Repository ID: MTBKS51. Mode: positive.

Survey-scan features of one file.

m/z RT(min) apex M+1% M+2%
338.307 17.03 2.6e3 - -
578.536 17.04 2.1e2 - -
524.486 17.04 1.8e2 - -
968.592 17.04 1.6e2 - -
312.321 17.04 1.6e2 - -
954.577 17.05 8.5e2 61 22
454.381 17.05 2.5e2 - -
529.407 17.05 1.6e2 - -
542.422 17.05 1.6e2 - -
959.533 17.06 4.7e2 54 22
590.532 17.06 2.3e2 - -
656.544 17.06 1.8e2 - -
662.617 17.06 1.6e2 - -
568.558 17.06 1.5e2 - -
650.624 17.06 1.4e2 - -
614.478 17.06 2.7e2 - -
606.567 17.06 2.5e2 - -
570.447 17.06 2.3e2 - -
550.507 17.06 2.3e2 - -
580.557 17.06 2.3e2 43 -
928.527 17.06 1.9e2 56 -
563.488 17.06 1.9e2 - -
613.487 17.06 1.8e2 - -
600.490 17.06 1.7e2 - -
520.466 17.06 1.5e2 - -
538.507 17.07 2.1e2 51 -
622.596 17.07 2.0e2 - -
498.383 17.07 1.6e2 - -
758.196 17.07 1.5e2 - -
660.609 17.07 1.4e2 - -
440.350 17.08 2.7e2 - -
572.443 17.08 2.3e2 - -
550.514 17.08 2.3e2 - -
632.581 17.08 1.8e2 - -
396.329 17.08 1.6e2 43 -
537.492 17.08 1.5e2 - -
631.534 17.10 1.4e2 - -
594.567 17.11 2.2e2 - -
578.542 17.11 2.1e2 - -
604.554 17.11 2.1e2 - -
526.417 17.11 1.9e2 - -
648.602 17.11 1.6e2 - -
551.507 17.11 1.6e2 - -
612.502 17.11 1.5e2 - -
642.550 17.11 1.4e2 - -
620.583 17.12 2.2e2 - -
548.491 17.12 1.9e2 - -
593.543 17.12 1.6e2 - -
480.429 17.12 1.4e2 - -
634.593 17.12 1.9e2 - -
556.434 17.12 1.5e2 - -
523.472 17.12 1.4e2 - -
565.525 17.12 1.4e2 - -
484.372 17.13 3.1e2 - -
592.554 17.13 2.5e2 - -
646.589 17.13 1.8e2 - -
571.455 17.13 1.6e2 - -
563.502 17.13 1.6e2 - -
600.490 17.14 1.9e2 - -
615.493 17.14 1.8e2 - -
468.391 17.14 1.7e2 - -
658.493 17.14 1.7e2 - -
396.325 17.14 1.6e2 - -
438.373 17.14 1.5e2 - -
684.573 17.14 1.4e2 - -
524.490 17.15 2.1e2 - -
621.578 17.15 1.4e2 - -
506.448 17.15 1.4e2 - -
536.494 17.16 2.2e2 - -
534.477 17.16 1.7e2 - -
494.442 17.16 1.5e2 - -
424.353 17.16 1.4e2 - -
618.564 17.17 2.1e2 - -
549.489 17.17 1.4e2 - -
614.484 17.17 2.5e2 - -
550.505 17.18 2.2e2 - -
616.555 17.18 1.5e2 - -
552.515 17.19 2.3e2 49 -
580.551 17.19 2.2e2 50 -
565.515 17.19 1.5e2 - -
578.537 17.20 2.5e2 - -
582.566 17.20 1.9e2 - -
401.279 17.20 1.8e2 - -
568.554 17.20 1.6e2 - -
445.309 17.20 1.5e2 - -
695.492 17.21 1.5e2 - -
764.510 17.22 6.1e2 46 13
663.436 17.22 3.2e2 46 19
750.497 17.22 3.0e2 64 -
694.476 17.22 2.4e2 - -
751.498 17.22 2.0e2 - -
763.490 17.23 5.4e2 - -
708.489 17.23 2.6e2 - -
588.521 17.23 1.6e2 - -
709.503 17.23 1.5e2 - -
498.388 17.23 1.6e2 52 -
441.343 17.24 1.6e2 - -
419.310 17.25 2.0e2 - -
574.505 17.25 1.7e2 - -
552.523 17.26 2.3e2 - -
650.622 17.27 1.4e2 - -
612.505 17.28 1.4e2 - -
602.534 17.28 1.7e2 - -
608.580 17.29 2.2e2 58 -
485.371 17.29 1.4e2 - -
572.446 17.30 2.4e2 - -
684.180 17.31 6.9e2 64 50
642.548 17.31 1.4e2 - -
698.196 17.32 2.2e2 59 50
684.577 17.32 1.4e2 - -
520.462 17.33 1.6e2 - -
494.446 17.33 1.5e2 - -
582.574 17.33 1.5e2 - -
576.520 17.34 2.3e2 - -
656.547 17.34 1.6e2 - -
700.547 17.34 1.5e2 - -
535.477 17.34 1.4e2 - -
548.488 17.34 1.8e2 - -
636.610 17.34 1.7e2 - -
596.585 17.34 1.6e2 - -
630.563 17.34 1.4e2 - -
614.490 17.35 2.4e2 62 -
702.522 17.35 1.6e2 59 -
566.539 17.36 2.2e2 - -
634.597 17.36 2.0e2 - -
496.440 17.36 1.6e2 - -
510.472 17.36 1.6e2 - -
605.542 17.36 1.4e2 - -
528.401 17.37 2.7e2 - -
540.526 17.37 1.5e2 - -
564.523 17.38 2.3e2 - -
526.418 17.38 1.6e2 - -
628.530 17.38 1.6e2 - -
550.509 17.39 2.3e2 - -
632.584 17.39 1.7e2 - -
531.425 17.39 1.5e2 - -
587.466 17.40 2.0e2 - -
766.519 17.41 6.3e2 54 19
771.475 17.41 4.1e2 - -
780.535 17.41 1.7e2 - -
648.610 17.41 1.7e2 - -
579.543 17.41 1.4e2 - -
482.413 17.42 2.1e2 - -
601.494 17.42 1.4e2 - -
662.616 17.42 1.4e2 67 -
816.610 17.43 2.2e2 61 -
577.520 17.43 1.5e2 - -
532.462 17.43 1.4e2 - -
608.585 17.44 2.1e2 - -
634.588 17.44 2.0e2 - -
646.596 17.44 1.7e2 - -
596.595 17.44 1.4e2 - -
772.582 17.44 3.1e2 51 -
620.582 17.44 2.2e2 - -
468.399 17.44 1.7e2 - -
556.436 17.44 1.5e2 - -
702.514 17.44 1.5e2 - -
586.476 17.45 1.8e2 - -
792.534 17.46 2.8e3 49 17
797.490 17.46 1.1e3 55 18
613.469 17.46 5.5e2 - -
766.486 17.46 5.2e2 - -
614.476 17.46 4.1e2 - -
728.566 17.46 3.4e2 44 -
771.443 17.46 3.3e2 36 -
572.424 17.46 1.9e2 - -
836.550 17.46 1.5e2 79 -
691.393 17.46 1.5e2 - -
828.484 17.46 1.4e2 50 -
806.546 17.47 6.3e2 51 20
726.453 17.47 2.9e2 - -
748.423 17.47 2.7e2 - -
813.462 17.47 2.5e2 57 -
862.575 17.47 2.5e2 61 -
731.422 17.47 2.2e2 - -
524.488 17.47 1.9e2 - -
615.494 17.47 1.8e2 - -
686.435 17.47 1.8e2 56 -
602.537 17.47 1.6e2 - -
753.380 17.47 1.5e2 - -
607.561 17.47 1.4e2 - -
684.545 17.48 3.2e2 52 -
566.534 17.48 2.0e2 - -
529.411 17.48 1.8e2 - -
568.557 17.48 1.5e2 - -
788.448 17.48 1.4e2 - -
650.617 17.49 1.5e2 - -
630.562 17.49 1.5e2 - -
588.520 17.50 1.7e2 - -
534.482 17.50 1.6e2 - -
640.521 17.50 2.9e2 50 -
572.450 17.51 2.1e2 - -
610.593 17.51 1.5e2 - -
596.496 17.52 2.6e2 54 -
534.476 17.52 1.5e2 - -
552.501 17.53 3.2e2 - -
553.492 17.53 1.9e2 - -
699.573 17.53 1.8e2 - -
557.439 17.53 1.6e2 - -
526.414 17.53 1.5e2 - -
551.498 17.53 1.4e2 - -
536.491 17.55 1.8e2 - -
523.472 17.55 1.4e2 - -
508.461 17.55 2.0e2 - -
513.401 17.55 1.7e2 - -
532.456 17.55 1.4e2 - -
580.547 17.56 2.3e2 - -
594.564 17.56 2.1e2 - -
482.417 17.56 1.9e2 - -
469.383 17.56 1.5e2 - -
542.422 17.58 1.5e2 - -
524.495 17.59 1.6e2 - -
102.127 17.60 2.3e2 - -
608.579 17.60 2.0e2 52 -
600.494 17.60 1.7e2 - -
401.276 17.61 2.3e2 - -
482.410 17.61 1.8e2 - -
357.254 17.61 2.2e2 - -
445.306 17.63 2.2e2 - -
552.517 17.64 2.3e2 - -
628.528 17.64 1.5e2 - -
604.546 17.66 2.0e2 - -
580.557 17.66 2.0e2 - -
273.163 17.66 1.4e2 - -
552.521 17.66 2.0e2 - -
366.311 17.66 1.5e2 - -
538.503 17.68 1.8e2 - -
596.583 17.68 1.5e2 - -
542.420 17.68 1.4e2 - -
410.341 17.69 2.0e2 - -
560.492 17.69 1.6e2 - -
542.425 17.69 1.6e2 - -
523.471 17.69 1.5e2 - -
670.566 17.69 1.5e2 - -
563.500 17.69 1.5e2 - -
664.638 17.69 1.4e2 - -
618.566 17.70 1.9e2 - -
632.580 17.70 1.8e2 - -
556.443 17.70 1.7e2 - -
477.399 17.70 1.4e2 - -
454.372 17.71 2.3e2 - -
604.552 17.71 2.2e2 - -
548.492 17.71 1.9e2 - -
660.609 17.71 1.4e2 - -
517.417 17.71 1.4e2 - -
592.555 17.72 2.3e2 - -
578.540 17.72 2.1e2 - -
562.510 17.72 2.0e2 - -
468.394 17.72 1.8e2 - -
646.600 17.72 1.7e2 - -
590.537 17.72 2.1e2 - -
508.461 17.72 1.7e2 - -
603.520 17.72 1.5e2 - -
512.398 17.72 1.4e2 - -
594.570 17.73 1.9e2 - -
524.490 17.73 1.9e2 - -
600.492 17.73 1.8e2 - -
579.521 17.73 1.7e2 - -
534.480 17.73 1.7e2 - -
615.495 17.73 1.6e2 - -
684.572 17.73 1.5e2 - -
506.446 17.73 1.4e2 - -
658.495 17.73 1.4e2 - -
593.545 17.73 1.4e2 - -
570.453 17.74 2.1e2 - -
548.496 17.74 1.9e2 - -
529.417 17.74 1.6e2 - -
585.472 17.74 1.4e2 - -
482.415 17.75 2.1e2 - -
580.552 17.75 2.0e2 - -
601.494 17.75 1.6e2 - -
366.312 17.75 1.5e2 - -
630.561 17.75 1.5e2 - -
616.552 17.75 1.5e2 - -
605.546 17.75 1.5e2 - -
619.568 17.75 1.4e2 - -
572.446 17.76 2.2e2 - -
608.584 17.76 2.0e2 - -
510.478 17.76 1.8e2 - -
520.460 17.76 1.6e2 - -
588.522 17.76 1.5e2 - -
557.447 17.76 1.4e2 - -
607.565 17.76 1.4e2 - -
574.502 17.77 1.6e2 - -
662.623 17.77 1.6e2 - -
526.414 17.77 1.5e2 - -
440.349 17.77 2.3e2 - -
700.569 17.77 1.8e2 64 -
602.535 17.77 1.6e2 - -
610.598 17.77 1.5e2 - -
549.486 17.77 1.5e2 - -
519.442 17.77 1.5e2 - -
543.432 17.77 1.4e2 - -
650.627 17.77 1.4e2 - -
573.457 17.78 1.9e2 - -
146.980 17.79 3.9e2 - -
527.834 17.79 1.8e2 - -
565.522 17.79 1.4e2 - -
486.810 17.80 2.7e2 45 -
648.615 17.80 1.8e2 - -
490.799 17.81 1.8e3 28 15
449.780 17.81 6.8e2 - -
140.994 17.81 6.4e2 - -
467.791 17.81 6.0e2 - -
451.786 17.81 2.2e2 - -
508.815 17.81 1.5e2 - -
190.978 17.82 6.7e2 - -
102.508 17.82 6.4e2 - -
334.871 17.82 4.7e2 - -
103.507 17.82 4.4e2 - -
192.977 17.82 4.2e2 - -
123.957 17.82 3.8e2 - -
152.954 17.82 3.5e2 - -
139.989 17.82 3.5e2 - -
104.508 17.82 3.0e2 - -
107.962 17.82 2.6e2 - -
109.963 17.82 2.0e2 - -
529.684 17.82 1.8e2 - -
271.877 17.82 1.6e2 - -
115.968 17.82 1.6e2 - -
421.789 17.82 1.4e2 - -
139.924 17.83 5.2e2 - -
112.016 17.83 4.7e2 - -
186.957 17.83 5.1e2 - -
180.952 17.83 4.3e2 - -
141.921 17.83 4.2e2 18 72
241.883 17.83 2.9e2 - -
172.955 17.84 7.2e2 - -
131.931 17.84 4.3e2 - -
144.983 17.84 3.3e2 - -
294.853 17.84 2.0e2 - -
133.929 17.84 1.8e2 - -
146.982 17.84 1.7e2 - -
284.832 17.84 1.7e2 - -
158.005 17.87 1.5e2 - -
110.017 17.88 4.6e2 - -
149.954 17.88 3.3e2 - -
151.952 17.88 2.2e2 - -
153.953 17.88 1.7e2 - -
299.887 17.88 1.6e2 - -
182.982 17.89 5.8e2 - -
130.967 17.89 3.6e2 - -
128.952 17.90 2.7e2 - -
303.878 17.90 1.5e2 - -
158.959 17.91 7.4e2 - -
295.878 17.91 2.0e2 - -
154.989 17.94 4.5e2 - -
111.978 17.94 2.1e2 - -
141.954 17.95 9.5e2 - -
113.959 17.95 8.3e2 - -
147.970 17.95 1.4e2 - -
258.882 17.98 3.9e2 28 -
142.963 17.98 1.5e2 - -
408.776 17.98 1.4e2 - -
287.884 17.99 4.3e2 17 -
159.969 17.99 1.7e2 - -
363.783 18.00 1.7e2 - -
139.966 18.00 1.6e2 - -
111.972 18.05 1.8e2 - -
246.860 18.06 2.9e2 - -
